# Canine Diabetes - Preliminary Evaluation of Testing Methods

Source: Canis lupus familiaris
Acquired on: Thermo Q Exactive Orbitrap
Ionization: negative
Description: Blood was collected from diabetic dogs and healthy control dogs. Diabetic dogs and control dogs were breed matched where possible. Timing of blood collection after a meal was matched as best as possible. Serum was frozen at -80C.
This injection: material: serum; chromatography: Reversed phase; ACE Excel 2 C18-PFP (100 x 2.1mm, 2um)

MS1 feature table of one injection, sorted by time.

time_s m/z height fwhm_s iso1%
53 159.0774 1.3e5 3 -
53 424.9200 8.0e4 6 -
53 276.0659 4.9e5 3 12
53 159.0411 1.4e5 4 -
53 216.9921 2.6e5 3 -
53 366.0794 8.9e4 3 -
53 177.0039 8.4e4 4 -
53 111.0198 8.1e4 5 -
53 186.0883 8.9e4 2 -
53 262.0569 8.4e4 6 -
53 312.0603 8.4e4 3 -
53 276.0832 8.3e4 3 -
53 91.0586 1.1e5 2 -
53 134.0282 1.0e5 2 -
54 88.0401 6.2e5 2 3
54 181.0618 6.1e5 2 8
54 133.0811 3.5e5 2 -
54 197.8079 3.3e5 2 -
54 160.0615 3.1e5 2 -
54 198.0495 3.0e5 2 -
54 195.8109 2.8e5 2 -
54 166.0388 2.2e5 2 -
54 188.0214 1.7e5 3 -
54 199.8050 1.6e5 2 -
54 203.1038 8.2e4 2 -
54 364.0996 2.2e5 3 16
54 296.0859 1.4e5 2 -
54 242.0395 8.0e4 2 -
54 150.0238 1.3e5 3 -
54 386.0814 1.1e5 3 -
54 418.9028 1.3e5 6 -
54 224.0676 7.7e4 3 13
54 190.0183 7.2e4 3 -
54 141.0670 2.9e5 3 -
54 118.9420 1.8e5 6 -
54 232.9745 1.5e5 5 -
54 132.9950 1.3e5 5 -
54 194.9274 7.2e4 5 -
55 278.0996 1.1e5 3 -
55 246.0625 8.0e4 2 -
55 152.9784 1.4e5 4 -
55 380.0829 9.7e4 3 -
55 243.0276 7.3e4 2 -
55 223.0238 6.2e5 2 5
55 148.0287 3.1e5 2 -
55 290.0877 1.1e5 4 -
55 145.0982 9.1e4 3 -
55 214.9804 8.2e4 3 -
55 256.0916 8.1e4 3 -
55 112.0516 4.2e5 2 -
55 181.0176 1.0e5 3 -
55 224.0803 8.7e4 3 -
56 138.0560 2.8e5 3 -
56 291.0579 1.6e5 2 -
56 130.9985 1.2e5 3 -
56 170.9911 9.2e4 3 -
56 182.0569 2.2e5 5 -
56 318.1415 8.4e4 2 -
56 164.9863 8.0e4 2 -
56 264.1086 3.8e5 2 14
56 208.9857 2.3e5 3 -
56 357.1795 1.6e5 2 15
56 264.0618 1.2e5 2 -
56 210.9826 7.6e4 3 -
56 226.9963 2.3e5 4 -
56 274.0906 2.1e5 3 11
56 367.2082 2.0e5 1 -
56 126.0309 1.6e5 3 -
56 528.3132 1.5e5 1 29
56 318.0804 1.0e5 3 -
56 336.0611 7.5e4 3 -
57 362.0704 2.7e5 3 -
57 662.2988 1.6e5 2 38
57 142.9985 1.3e5 3 -
57 518.2850 1.2e5 2 23
57 447.1754 1.0e5 2 15
57 468.0307 9.5e4 4 -
57 752.2939 8.0e4 2 14
57 613.1698 7.3e4 2 -
57 258.0643 4.9e5 3 8
57 281.0148 3.1e5 3 15
57 368.0832 2.1e5 3 12
57 572.3028 1.1e5 2 31
57 280.1400 3.0e5 2 13
57 348.0593 2.3e5 3 16
57 327.1228 1.2e5 2 -
57 452.0663 9.8e4 3 24
57 417.1179 9.6e4 2 -
57 175.0246 7.7e4 3 -
57 263.0042 7.6e4 2 -
57 161.0090 1.2e5 6 -
57 99.0087 1.1e5 4 -
57 347.1092 7.4e4 2 -
57 151.0071 9.4e4 4 -
58 155.0462 5.0e5 2 7
58 347.1934 4.3e5 2 17
58 171.0774 1.3e5 3 -
58 311.0620 1.1e5 2 -
58 293.1352 1.0e5 2 -
58 277.9950 7.9e4 3 -
58 195.0752 7.4e4 3 -
58 263.0883 3.2e5 3 13
58 217.0462 1.8e5 4 -
58 271.0715 7.8e4 3 -
58 194.0491 4.0e5 2 11
58 211.0667 3.3e5 3 -
58 369.1752 2.0e5 2 30
58 89.0098 1.8e5 5 -
58 217.0827 1.6e5 3 -
58 174.0901 1.4e5 3 -
58 125.0357 1.4e5 3 -
58 247.0629 1.3e5 3 -
58 315.1173 1.1e5 2 13
58 131.0825 1.0e5 3 -
58 99.0084 9.1e4 11 -
58 229.0827 2.0e5 2 -
58 185.0929 9.1e4 2 -
59 285.0703 4.8e5 3 16
59 231.0516 4.5e5 3 8
59 102.0194 4.0e5 3 3
59 231.0122 1.5e5 4 -
59 347.0407 9.5e4 3 -
59 188.0023 7.7e4 2 -
59 307.0532 3.1e5 2 -
59 278.0627 2.4e5 2 -
59 303.0510 1.8e5 3 9
59 253.0342 1.5e5 2 -
59 100.9878 1.4e5 13 -
59 98.9487 1.1e5 2 -
59 188.0675 2.3e5 3 -
59 124.0075 1.8e5 3 -
59 155.0020 1.0e5 2 -
59 370.0989 1.1e5 2 23
59 157.8719 8.5e4 4 -
59 280.1037 2.6e5 2 13
59 187.0224 1.9e5 4 -
59 155.8742 1.2e5 4 -
59 176.9935 1.2e5 4 -
60 183.0046 8.4e4 2 -
60 135.9710 1.2e5 2 -
60 201.0264 2.5e5 2 9
60 158.0206 2.4e5 2 -
60 291.0216 1.9e5 2 -
60 210.0883 7.9e4 2 -
61 256.9906 3.0e5 3 -
61 118.0509 2.7e5 2 -
61 115.0148 1.9e5 3 -
61 88.9654 1.9e5 17 -
61 394.0737 8.5e4 6 -
61 216.9300 1.2e5 15 -
61 190.0721 1.1e5 3 -
61 171.0412 8.2e4 3 -
61 146.9386 1.7e5 7 -
62 198.9363 1.4e5 7 -
62 229.0480 9.6e4 2 -
62 239.0771 2.5e5 2 10
62 126.0197 2.6e5 4 7
62 227.1148 1.1e5 2 -
62 334.9210 7.6e4 13 -
63 115.0036 2.6e5 4 -
63 244.9914 1.4e5 3 -
63 187.1088 8.2e4 2 -
63 197.8079 3.3e5 5 -
63 195.8109 2.9e5 4 -
63 199.8049 1.6e5 5 -
63 255.8220 1.2e5 3 -
63 257.8190 9.8e4 4 -
63 234.0255 7.5e4 4 -
64 190.9284 2.6e5 8 -
64 260.0885 1.4e5 3 -
64 264.9652 8.8e4 4 -
64 304.0785 7.2e4 6 -
64 298.9168 1.9e5 5 16
64 84.9903 1.5e5 20 -
64 152.9959 1.6e5 2 -
64 150.9628 8.3e4 12 -
64 163.0248 4.2e5 3 6
64 100.9878 1.2e5 2 -
64 293.0811 2.6e5 3 13
64 164.9473 1.5e5 12 -
64 139.0512 9.0e4 2 -
65 222.0075 1.0e5 4 -
65 236.9684 1.9e5 4 -
65 192.9787 9.8e4 3 -
65 196.0726 4.5e5 2 11
66 225.0437 3.8e5 2 10
66 247.0933 3.3e5 3 10
66 263.0517 1.6e5 3 19
66 149.0454 7.8e4 4 -
66 215.0150 5.0e5 2 8
66 240.9276 1.0e5 10 -
66 270.0096 8.8e4 4 -
66 131.0349 5.3e5 3 5
66 164.8360 4.8e5 4 -
66 191.0196 3.4e5 3 6
66 164.9272 3.4e5 11 -
66 146.9611 2.3e5 11 -
66 215.0323 2.1e5 3 -
66 242.9433 1.7e5 10 -
66 132.8678 1.4e5 8 -
66 170.8708 1.1e5 3 -
66 420.1929 9.7e4 2 -
66 251.9730 9.2e4 3 -
66 83.0133 9.0e4 21 -
66 154.9188 8.4e4 13 -
66 349.1194 8.2e4 2 -
66 96.0087 8.2e4 5 -
66 88.8992 8.0e4 3 -
66 226.9178 7.7e4 10 -
66 131.9986 7.4e4 3 -
66 262.0016 3.5e5 3 8
66 204.9795 1.4e5 11 -
66 89.0750 1.1e5 4 -
66 158.8466 1.0e5 5 -
66 210.9722 8.6e4 4 -
66 168.9813 7.5e4 2 -
66 160.0614 2.7e5 3 10
66 97.0039 1.2e5 3 -
66 166.9243 1.1e5 10 -
67 246.0294 3.0e5 3 -
67 132.9950 2.7e5 3 -
67 148.9545 2.6e5 4 -
67 172.9405 2.0e5 11 -
67 184.0590 1.1e5 2 -
67 259.9861 8.4e4 3 -
67 152.9862 8.2e4 2 -
67 218.9457 3.7e5 11 -
67 180.9732 2.4e5 11 -
67 89.0099 2.0e5 9 -
67 190.0356 1.5e5 3 -
67 208.9169 8.1e4 11 -
67 162.0407 7.8e4 2 -
67 233.0276 1.6e5 2 -
67 250.9862 1.4e5 2 -
67 275.0381 7.4e4 2 -
68 163.0611 2.0e5 3 -
68 193.0174 2.0e5 2 -
68 248.9926 1.4e5 2 -
68 226.9783 9.8e4 2 -
68 255.0097 7.3e4 2 -
68 187.0223 3.1e5 3 -
68 231.0120 2.3e5 2 -
68 145.0618 2.1e5 3 -
68 248.9602 1.9e5 2 -
68 247.0630 7.3e4 1 -
68 176.9935 1.4e5 2 -
68 103.0035 3.4e5 7 -
68 215.1035 8.0e4 2 -
69 130.0509 3.8e5 2 -
69 115.0400 1.9e5 8 -
69 198.9362 1.1e5 2 -
69 169.0618 2.7e5 2 7
69 111.0199 1.4e5 3 -
69 314.8969 8.3e4 13 -
69 88.8993 7.9e4 2 -
70 155.0098 3.3e5 3 -
70 208.9536 1.2e5 1 -
70 323.0281 7.5e4 2 -
70 89.0755 7.6e4 1 -
70 235.0390 3.6e5 2 7
70 158.0457 1.6e5 3 -
70 203.0672 1.4e5 3 -
70 74.0241 1.3e5 3 -
70 236.0775 8.2e4 2 -
70 161.0091 1.9e5 3 -
70 188.0562 9.6e4 1 -
70 228.0488 9.1e4 3 -
71 88.9658 2.5e5 5 -
71 278.1242 2.1e5 2 -
71 98.0244 1.8e5 32 -
71 146.0458 1.5e5 4 -
71 158.0150 1.1e5 6 16
71 210.0882 7.2e4 1 -
71 89.1126 2.1e5 1 -
71 231.9671 7.7e4 1 -
71 178.9939 2.4e5 5 -
71 270.9439 1.0e5 5 -
71 313.0513 7.7e4 4 -
71 148.9799 2.9e5 6 -
71 278.9805 1.9e5 5 -
71 202.9778 1.2e5 5 -
71 262.9719 4.7e5 5 -
71 306.9980 2.7e5 5 -
71 306.9616 2.3e5 6 -
71 178.9203 1.2e5 3 -
72 112.0039 7.8e4 36 -
72 232.9388 2.4e5 5 -
72 264.0117 1.1e5 4 -
72 313.0041 1.1e5 3 -
72 268.9776 8.6e4 4 -
72 251.0770 8.4e4 3 -
72 92.0251 7.7e4 17 -
72 224.0233 6.2e5 2 -
72 129.0168 5.8e5 5 -
72 330.9955 1.6e5 5 -
72 253.0937 1.7e5 2 -
72 269.0876 1.6e5 4 -
72 144.0301 1.3e5 3 -
72 126.9979 1.3e5 2 -
72 202.0049 1.2e5 3 -
72 188.0020 1.0e5 1 -
72 152.9946 7.8e4 2 -
73 96.9692 6.0e5 436 -
73 208.9735 3.9e5 5 -
73 203.0140 3.5e5 4 -
73 244.9911 2.8e5 3 -
73 188.9490 2.6e5 6 -
73 258.0956 2.1e5 3 -
73 269.0253 2.0e5 5 -
73 115.0205 1.9e5 5 -
73 100.9878 1.7e5 12 -
73 224.9990 1.5e5 6 -
73 243.0602 1.3e5 2 -
73 231.0315 1.2e5 2 -
73 303.1306 1.2e5 1 -
73 167.0227 7.9e4 1 -
73 245.0275 7.6e4 2 -
73 117.0193 4.6e5 4 -
73 307.0345 4.4e5 4 11
73 221.0777 3.7e5 2 -
73 71.0131 3.4e5 3 -
73 264.9655 2.6e5 3 -
73 221.0119 2.4e5 2 -
73 177.0040 1.1e5 1 -
73 110.0246 7.5e4 25 -
73 88.0402 3.9e5 2 -
73 125.0011 2.9e5 4 -
73 220.9756 1.6e5 4 -
73 115.0035 1.5e5 2 -
73 148.0073 1.2e5 1 -
73 208.9831 1.1e5 5 -
73 323.0070 1.0e5 2 -
73 350.9513 8.1e4 1 -
73 90.9920 5.5e5 326 -
73 232.9748 3.9e5 6 -
73 119.0349 3.8e5 1 -
73 116.0716 3.1e5 2 -
73 163.0612 2.8e5 1 -
73 210.0881 2.6e5 1 -
73 128.0354 2.3e5 2 -
73 188.0927 1.9e5 1 -
73 188.0562 1.6e5 1 -
73 375.0218 1.0e5 5 -
73 173.0091 2.8e5 2 -
73 368.1197 1.7e5 1 -
73 307.0781 1.0e5 2 -
74 92.0066 1.8e5 14 -
74 234.1346 1.8e5 1 -
74 147.0298 1.7e5 6 -
74 75.0082 1.6e5 115 -
74 148.0251 8.2e4 8 -
74 324.0932 3.1e5 2 14
74 191.0196 2.2e5 5 -
74 208.9537 9.8e4 2 -
75 218.9820 5.4e5 7 -
75 145.0142 2.7e5 6 -
75 169.0617 1.2e5 2 -
75 180.0500 8.0e4 2 -
75 84.0087 1.1e5 12 -
75 247.0569 3.3e5 3 10
75 165.0226 1.9e5 3 5
75 91.0282 1.2e5 2 -
76 277.0674 1.9e5 2 13
76 133.0506 2.1e5 2 -
76 299.0495 7.5e4 2 -
77 89.0752 7.7e4 2 -
77 88.8988 7.3e4 1 -
77 217.1191 3.3e5 3 10
77 146.0281 8.6e4 4 -
77 88.9009 7.3e4 2 -
77 92.0066 1.8e5 15 -
78 88.9665 1.6e5 3 -
78 192.0335 2.6e5 4 -
78 246.0417 9.4e4 3 -
79 146.0458 4.6e5 3 6
79 351.0567 1.5e5 4 15
79 197.8079 2.4e5 7 -
79 195.8109 1.9e5 7 -
79 257.8190 1.1e5 6 -
79 199.8049 1.1e5 7 -
79 255.8220 1.1e5 5 -
80 145.0254 1.7e5 4 -
80 180.0336 1.3e5 5 -
80 335.0731 1.5e5 3 14
81 144.0302 4.7e5 4 6
81 245.0777 2.9e5 3 10
81 291.0832 3.8e5 3 13
81 111.0199 4.3e5 3 5
81 89.0097 2.0e5 6 -
81 169.0176 1.1e5 6 -
82 281.0543 2.5e5 3 11
82 133.0506 3.0e5 6 -
82 103.0146 1.4e5 89 -
83 221.9406 1.4e5 16 -
83 100.9879 1.4e5 11 -
83 89.0750 1.4e5 4 -
83 260.0208 8.7e4 3 -
83 278.0014 2.6e5 3 9
83 293.9740 1.1e5 3 10
83 216.0310 5.7e5 4 8
